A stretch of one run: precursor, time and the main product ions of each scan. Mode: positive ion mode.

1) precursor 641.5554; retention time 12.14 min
242.9243 (0.541)
283.2618 (0.522)
336.9287 (0.371)
371.1651 (0.635)
438.8619 (0.378)
555.4430 (1.000)
556.4335 (0.629)
557.4526 (0.421)
638.4984 (0.925)
639.4951 (0.384)

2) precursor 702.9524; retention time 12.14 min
158.9638 (0.445)
226.9520 (1.000)
294.9398 (0.136)
362.9273 (0.445)
430.9122 (0.970)
431.9466 (0.136)
495.2679 (0.140)
498.9009 (0.329)
566.8900 (0.212)
634.8654 (0.135)

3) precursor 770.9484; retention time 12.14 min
108.0804 (0.110)
158.9627 (0.220)
226.9509 (1.000)
257.1537 (0.076)
362.9269 (0.207)
430.9119 (0.275)
498.9012 (0.300)
566.8859 (0.190)
567.8945 (0.091)
634.8728 (0.076)

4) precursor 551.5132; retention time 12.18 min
123.0911 (0.517)
235.1755 (0.528)
256.2679 (0.562)
275.1606 (0.551)
283.3235 (0.652)
298.3141 (0.641)
327.2277 (1.000)
483.2711 (0.539)
549.4283 (0.528)
549.4683 (0.528)

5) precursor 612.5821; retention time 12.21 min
207.1017 (0.205)
247.1295 (0.629)
315.1945 (0.401)
333.2037 (1.000)
334.2077 (0.437)
353.2455 (0.291)
484.4253 (0.517)
594.4944 (0.308)
609.4796 (0.434)
610.4953 (0.407)

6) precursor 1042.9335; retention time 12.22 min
158.9639 (0.172)
226.9519 (1.000)
294.9417 (0.179)
313.1865 (0.138)
362.9245 (0.437)
430.9131 (0.688)
634.8754 (0.146)
770.8567 (0.205)
838.8423 (0.221)
906.8261 (0.236)

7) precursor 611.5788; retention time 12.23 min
247.1285 (0.353)
315.1944 (0.283)
333.2057 (1.000)
353.2450 (0.432)
354.2488 (0.309)
484.4247 (0.544)
525.4288 (0.384)
593.4970 (0.370)
594.5017 (0.279)
609.4832 (0.691)

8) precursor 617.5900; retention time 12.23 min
226.9514 (0.152)
279.1962 (0.229)
360.2539 (0.171)
551.4365 (0.205)
557.4937 (0.854)
558.4990 (0.434)
559.4963 (0.249)
614.5203 (0.169)
615.4967 (1.000)
615.5797 (0.177)

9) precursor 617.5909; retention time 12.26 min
226.9532 (0.153)
344.2318 (0.166)
498.8988 (0.142)
551.4484 (0.129)
557.4887 (1.000)
558.4969 (0.447)
559.4974 (0.148)
559.5438 (0.183)
615.5035 (0.379)
615.8672 (0.129)

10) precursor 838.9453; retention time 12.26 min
158.9632 (0.081)
226.9505 (1.000)
295.1418 (0.062)
362.9240 (0.112)
430.9140 (0.160)
566.8899 (0.219)
567.8866 (0.058)
634.8752 (0.195)
702.8610 (0.200)
770.8477 (0.061)

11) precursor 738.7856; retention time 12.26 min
158.9604 (0.394)
226.9515 (1.000)
362.9247 (0.311)
430.9168 (0.420)
437.1983 (0.373)
586.4515 (0.285)
634.8878 (0.415)
736.4906 (0.327)
736.5300 (0.647)
736.6673 (0.389)

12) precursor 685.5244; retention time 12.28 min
226.9496 (1.000)
326.9032 (0.380)
363.2313 (0.386)
379.9147 (0.386)
401.2631 (0.460)
434.2999 (0.417)
557.4871 (0.386)
617.5124 (0.570)
682.6213 (0.430)
683.4265 (0.595)

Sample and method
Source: Cyanobacteria
Mass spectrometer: maXis
Preparation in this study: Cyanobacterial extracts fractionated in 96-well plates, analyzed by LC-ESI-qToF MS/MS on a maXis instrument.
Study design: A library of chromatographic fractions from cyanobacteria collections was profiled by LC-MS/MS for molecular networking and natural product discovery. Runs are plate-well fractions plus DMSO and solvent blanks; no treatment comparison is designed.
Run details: method: LC-ESI-qToF MS/MS, maXis
Study: Cyanobacteria
